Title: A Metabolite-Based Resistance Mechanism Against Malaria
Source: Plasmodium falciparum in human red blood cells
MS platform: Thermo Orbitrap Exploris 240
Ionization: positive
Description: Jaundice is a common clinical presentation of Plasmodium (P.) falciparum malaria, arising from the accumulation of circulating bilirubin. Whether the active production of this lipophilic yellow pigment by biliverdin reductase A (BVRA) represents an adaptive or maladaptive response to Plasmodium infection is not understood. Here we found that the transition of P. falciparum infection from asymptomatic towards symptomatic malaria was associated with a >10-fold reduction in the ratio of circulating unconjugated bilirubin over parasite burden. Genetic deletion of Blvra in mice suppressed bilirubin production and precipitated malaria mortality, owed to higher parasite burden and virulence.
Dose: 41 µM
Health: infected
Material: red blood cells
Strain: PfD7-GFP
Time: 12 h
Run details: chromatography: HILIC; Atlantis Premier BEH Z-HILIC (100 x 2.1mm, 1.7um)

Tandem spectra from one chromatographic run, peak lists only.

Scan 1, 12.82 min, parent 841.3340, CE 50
467.1851 100
767.4451 95
837.8074 100

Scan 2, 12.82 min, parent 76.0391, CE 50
44.3377 70
51.9224 67
63.4966 66
76.0394 100

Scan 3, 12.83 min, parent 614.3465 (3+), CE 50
157.4630 99
163.1359 93
175.7332 79
184.3807 79
300.7011 100
542.3771 92

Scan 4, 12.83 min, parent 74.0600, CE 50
46.0650 100
74.0601 5

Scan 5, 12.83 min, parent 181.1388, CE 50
41.2039 23
47.2129 25
52.5660 26
61.0591 55
74.0786 100
82.4532 26
87.4996 24
111.7035 22
124.3373 25
165.7398 22
167.4117 21

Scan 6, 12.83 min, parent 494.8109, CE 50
60.9636 87
72.4177 92
106.3502 87
139.3142 99
159.4670 82
219.4167 100
247.2062 90

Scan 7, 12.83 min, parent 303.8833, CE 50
58.0650 38
91.0541 100
212.2369 20

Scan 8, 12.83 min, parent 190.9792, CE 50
44.7530 82
55.0460 100
56.9535 92
62.0138 100
91.4381 95
111.3130 95
153.5755 86

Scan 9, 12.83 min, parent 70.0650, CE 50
60.8677 14
70.0650 100

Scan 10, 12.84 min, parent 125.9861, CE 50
47.7224 32
84.9598 66
108.0446 100
123.3364 31

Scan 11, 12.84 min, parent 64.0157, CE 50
42.8404 93
42.9847 78
47.2046 84
47.2595 87
47.3664 92
47.6859 81
48.3886 93
48.8903 84
49.4441 87
49.7496 90
50.1548 92
51.0765 100
51.1416 84
51.5817 87
54.6474 95
55.7814 85
56.1528 91
60.0676 87

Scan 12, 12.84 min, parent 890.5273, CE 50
727.5983 75
767.4535 100

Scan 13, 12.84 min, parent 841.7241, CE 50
463.6925 100

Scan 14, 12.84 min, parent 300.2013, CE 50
56.2498 91
58.2182 84
58.7769 100
77.9484 97
113.6967 91
124.1776 89
137.5096 96
141.2122 90

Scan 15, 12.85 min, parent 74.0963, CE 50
46.0651 11
74.0964 100

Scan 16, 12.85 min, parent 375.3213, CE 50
58.3579 95
86.6727 81
100.5279 88
101.1929 92
116.4626 85
126.1009 100
145.6767 91
167.6713 99
300.0020 82

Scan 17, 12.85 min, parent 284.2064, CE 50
55.6934 82
58.0473 84
63.6838 89
76.7497 92
94.6008 100
94.9370 94
107.6282 83
156.9445 80
178.5881 98

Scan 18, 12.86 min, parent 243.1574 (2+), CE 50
84.0440 100
84.0805 61
148.7946 57
460.9340 68
482.6611 75

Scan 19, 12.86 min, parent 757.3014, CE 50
438.6840 75
548.8814 74
658.5555 100
750.3214 88

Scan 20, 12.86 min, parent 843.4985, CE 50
110.0711 100
112.0308 19
120.0817 22
129.0670 19
129.1027 25
608.7331 17

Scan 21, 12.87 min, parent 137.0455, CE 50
76.3935 10
137.0454 100

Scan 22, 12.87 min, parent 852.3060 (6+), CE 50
379.7253 88
379.7916 90
1124.6746 88
2625.2986 100

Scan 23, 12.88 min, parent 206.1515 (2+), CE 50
51.3456 37
60.4348 44
65.3061 39
73.5769 38
74.8909 37
106.7287 43
128.3077 45
206.1524 100
228.4214 50
240.3017 41

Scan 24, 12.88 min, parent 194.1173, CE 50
58.0651 21
107.0493 26
135.0439 100
194.1173 53

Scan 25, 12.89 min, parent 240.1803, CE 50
78.2577 91
94.0008 89
156.1872 86
201.3628 100

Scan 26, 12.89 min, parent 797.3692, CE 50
480.5677 49
797.3784 100

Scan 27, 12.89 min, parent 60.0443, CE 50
42.0338 2
43.0178 35
60.0443 100

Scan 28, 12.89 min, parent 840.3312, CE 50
110.0714 100
140.9731 46
211.7534 52
563.9882 48
633.4250 50
672.8948 61

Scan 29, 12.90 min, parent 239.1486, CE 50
89.0597 100

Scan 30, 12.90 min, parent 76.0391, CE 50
42.3507 78
51.8687 100
52.8924 81
53.8612 77

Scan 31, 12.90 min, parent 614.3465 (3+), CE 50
190.3237 83
351.7924 77
368.3557 89
444.5541 97
469.5363 100
611.5975 94
762.9208 82
1031.7043 89
1507.2269 97

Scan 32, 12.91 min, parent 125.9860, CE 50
40.0611 46
57.9360 44
84.9598 85
108.0446 100

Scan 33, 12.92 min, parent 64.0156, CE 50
45.0343 87
52.1611 100
57.3573 97

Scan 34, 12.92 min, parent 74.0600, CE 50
46.0651 100
74.0600 5

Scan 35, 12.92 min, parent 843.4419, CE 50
110.0712 100
126.7688 24
126.7811 29
136.7851 27
162.7704 26
214.1020 25

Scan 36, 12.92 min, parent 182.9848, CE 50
45.1169 60
113.9632 100
155.1271 67

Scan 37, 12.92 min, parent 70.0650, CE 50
70.0651 100

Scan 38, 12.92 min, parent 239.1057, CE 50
59.0279 26
73.0058 26
89.0597 100
239.1075 55

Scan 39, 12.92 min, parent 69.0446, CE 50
43.8978 18
55.9981 14
61.3519 12
69.0447 100

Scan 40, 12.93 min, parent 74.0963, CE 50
46.0651 12
74.0964 100

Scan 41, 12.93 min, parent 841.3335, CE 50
838.1693 100

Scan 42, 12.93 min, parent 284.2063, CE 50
63.2116 92
65.3240 100
80.1306 100
84.0589 96
89.4668 98
92.4825 99

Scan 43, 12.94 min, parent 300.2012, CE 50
64.2985 69
98.7495 64
102.2136 65
108.2837 58
162.9401 61
185.7583 66
228.4231 100

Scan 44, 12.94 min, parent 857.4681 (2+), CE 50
176.2011 99
203.0524 100

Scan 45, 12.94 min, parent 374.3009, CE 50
63.1923 54
89.3194 49
228.4208 100
228.4447 54

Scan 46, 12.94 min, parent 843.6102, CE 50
110.0716 100
120.0807 38
166.8328 36
333.2645 35
376.0825 40
693.7674 40

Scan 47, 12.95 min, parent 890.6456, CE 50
497.7625 78
507.5387 68
564.3293 100

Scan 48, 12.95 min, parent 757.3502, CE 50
84.0809 83
86.0964 49
110.0713 100
120.0815 39
177.7871 32

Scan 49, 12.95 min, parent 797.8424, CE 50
84.0806 76
93.0443 33
110.0716 100
129.1023 37

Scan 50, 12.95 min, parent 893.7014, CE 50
110.0715 100
111.8195 28
120.0792 26
446.5944 30

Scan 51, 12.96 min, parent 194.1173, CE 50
58.0651 24
104.9378 6
107.0493 23
135.0442 100
194.1176 69

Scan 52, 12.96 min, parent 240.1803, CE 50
64.4767 86
90.6038 93
118.5045 80
124.6705 84
229.4962 100
231.4416 87

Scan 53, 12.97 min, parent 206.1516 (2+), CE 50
58.0651 48
60.0804 28
84.0807 29
94.6521 27
102.6013 26
102.9956 27
111.6850 26
138.1239 29
163.4151 26
206.1525 100
228.4259 45
242.8028 35
324.6026 29

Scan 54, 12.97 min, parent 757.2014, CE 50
673.1537 100
720.9757 78

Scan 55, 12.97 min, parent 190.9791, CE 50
46.8607 100
47.7497 83
52.8059 89
54.2681 78
55.4342 90
95.5751 92

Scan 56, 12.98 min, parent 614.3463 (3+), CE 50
151.4373 76
156.4411 85
161.9902 84
181.4749 100
194.5402 80
1479.0964 99

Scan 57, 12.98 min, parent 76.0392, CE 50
51.9750 100

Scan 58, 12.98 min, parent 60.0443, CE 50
42.0338 2
43.0178 37
60.0444 100

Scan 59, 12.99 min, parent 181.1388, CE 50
61.0590 38
74.0785 100
121.0872 22
125.9757 5
134.1224 5
135.1145 10
181.1388 26

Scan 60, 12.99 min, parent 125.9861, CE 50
84.9594 58
108.0446 100
